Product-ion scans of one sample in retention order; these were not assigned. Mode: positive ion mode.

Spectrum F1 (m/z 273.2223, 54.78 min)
215.8977	100

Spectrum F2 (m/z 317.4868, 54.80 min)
261.1174	100
299.2733	98
271.0729	6

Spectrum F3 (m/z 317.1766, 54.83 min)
316.1796	100

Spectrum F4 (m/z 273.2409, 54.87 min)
230.1796	100

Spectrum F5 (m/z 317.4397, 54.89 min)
259.3031	100

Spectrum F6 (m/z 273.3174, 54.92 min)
254.2096	100

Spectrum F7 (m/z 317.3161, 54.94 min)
271.1482	100
205.0859	93

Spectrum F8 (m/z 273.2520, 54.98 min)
254.2105	100

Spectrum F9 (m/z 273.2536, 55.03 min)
217.1479	100
254.1480	77
200.9613	36

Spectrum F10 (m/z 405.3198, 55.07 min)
335.1779	100
321.1822	53
322.2622	40
293.1857	35
268.9122	33
317.1493	27
332.2112	22
292.9953	20
336.2151	20
313.1168	18

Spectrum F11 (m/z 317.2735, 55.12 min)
261.1483	100
205.9293	89
288.9911	75
209.9612	67

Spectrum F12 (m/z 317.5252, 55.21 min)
256.2730	100
259.1793	91
249.8297	28
271.1112	20
287.0515	14

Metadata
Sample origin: Salinispora
Instrument: amaZon X
Preparation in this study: Crude extracts of Salinispora cultures analysed by LC-MS/MS in positive mode on an amaZon X ion-trap instrument.
Method: positive mode, amaZon X ion trap
Material: crude extract of culture
Data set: Salinispora species from Brazil
